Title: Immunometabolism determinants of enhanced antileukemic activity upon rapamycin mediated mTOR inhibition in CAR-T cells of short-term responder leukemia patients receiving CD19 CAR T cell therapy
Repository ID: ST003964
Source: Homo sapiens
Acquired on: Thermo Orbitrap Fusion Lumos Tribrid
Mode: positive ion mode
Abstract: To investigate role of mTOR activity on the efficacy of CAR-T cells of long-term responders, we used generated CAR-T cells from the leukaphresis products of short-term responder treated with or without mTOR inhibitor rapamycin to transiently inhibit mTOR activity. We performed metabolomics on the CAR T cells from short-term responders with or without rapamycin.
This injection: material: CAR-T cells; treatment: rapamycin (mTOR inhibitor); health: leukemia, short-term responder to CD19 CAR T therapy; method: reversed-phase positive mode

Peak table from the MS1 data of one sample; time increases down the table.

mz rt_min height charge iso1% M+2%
118.9426 1.37 3.6e5 - - -
137.1325 1.38 6.9e5 1 13 -
141.0910 1.39 3.7e5 - - -
113.9637 1.40 9.2e5 - - -
116.9661 1.40 6.6e5 - - -
252.1442 1.40 3.0e5 - - -
128.9507 1.41 4.9e5 - - -
135.9453 1.42 1.2e6 - - -
196.9325 1.42 4.5e5 - - -
229.1185 1.42 3.2e5 - - -
210.9327 1.43 2.8e5 - - -
215.9117 1.44 5.3e5 - - -
128.0192 1.44 4.5e5 - - -
172.9522 1.44 3.4e5 - - -
219.0977 1.45 3.1e5 - - -
152.0567 1.46 6.8e5 - - -
146.9374 1.46 2.9e5 - - -
172.9564 1.47 4.4e5 - - -
348.8572 1.47 3.4e5 - - -
272.8624 1.47 3.2e5 - - -
370.8392 1.47 2.9e5 - - -
118.9426 1.48 2.0e6 - - -
278.1234 1.48 1.5e6 1 14 -
193.9300 1.48 1.4e6 - - -
159.9691 1.48 1.2e6 - - -
131.9298 1.48 8.3e5 - - -
260.1129 1.48 6.8e5 1 11 -
184.9856 1.48 6.6e5 - - -
200.9723 1.48 6.0e5 - - -
128.0192 1.48 5.4e5 1 16 15
136.9532 1.48 5.2e5 - - -
229.9069 1.48 5.0e5 - - -
291.9072 1.48 4.0e5 - - -
198.9089 1.48 4.0e5 - - -
149.9404 1.48 4.0e5 - - -
173.0785 1.48 3.4e5 - - -
164.9481 1.48 3.4e5 - - -
268.8910 1.48 3.3e5 - - -
211.9406 1.48 3.2e5 - - -
172.9772 1.48 3.2e5 - - -
216.9196 1.48 3.2e5 - - -
206.8907 1.48 3.1e5 - - -
108.9138 1.48 3.0e5 - - -
186.9811 1.48 2.8e5 - - -
238.9278 1.49 6.6e5 - - -
139.9633 1.49 3.9e5 - - -
116.9662 1.50 1.2e6 - - -
128.9506 1.50 7.6e5 - - -
146.0924 1.50 6.3e5 - - -
152.0473 1.50 5.9e5 - - -
130.9663 1.50 5.5e5 - - -
127.1396 1.50 4.9e5 - - -
107.9504 1.50 3.9e5 - - -
157.0108 1.50 3.8e5 - - -
125.9864 1.51 6.4e5 - - -
277.1031 1.51 5.2e5 - - -
110.0087 1.51 3.8e5 - - -
139.0498 1.52 4.9e5 - - -
582.0609 1.53 3.9e5 - - -
560.0786 1.55 1.2e6 1 21 -
127.1333 1.57 1.4e6 - - -
170.1004 1.57 1.0e6 - - -
251.2657 1.57 6.0e5 - - -
273.2476 1.57 3.5e5 - - -
477.7630 1.57 3.2e5 - - -
278.0327 1.57 3.1e5 - - -
243.0640 1.57 3.0e5 - - -
113.9636 1.58 1.6e6 - - -
226.0613 1.58 4.4e5 - - -
425.1441 1.58 3.1e5 - - -
250.0619 1.58 2.9e5 - - -
341.1614 1.58 2.8e5 - - -
118.9426 1.59 1.6e6 - - -
135.9453 1.60 1.7e6 - - -
126.1297 1.60 1.5e6 - - -
450.1723 1.60 4.4e5 - - -
347.0252 1.62 1.2e6 1 22 -
392.0342 1.62 7.6e5 - - -
189.0734 1.63 6.0e5 - - -
107.9504 1.63 4.0e5 - - -
694.0870 1.63 3.5e5 - - -
695.1328 1.64 1.8e6 1 30 -
717.1145 1.64 7.7e5 1 34 -
222.0119 1.64 5.2e5 - - -
401.9893 1.64 3.9e5 - - -
468.0290 1.64 3.9e5 - - -
436.9584 1.64 3.3e5 - - -
437.9659 1.64 3.1e5 - - -
135.9453 1.65 2.0e6 - - -
163.9403 1.65 1.6e6 - - -
118.9426 1.65 1.5e6 - - -
116.9662 1.65 1.4e6 - - -
446.9872 1.65 7.5e5 1 22 -
224.0634 1.65 5.8e5 - - -
223.0312 1.65 5.3e5 - - -
499.9660 1.65 5.0e5 1 22 -
428.0083 1.65 4.6e5 - - -
374.5256 1.65 4.3e5 - - -
225.0607 1.65 4.2e5 - - -
245.2296 1.66 1.1e6 - - -
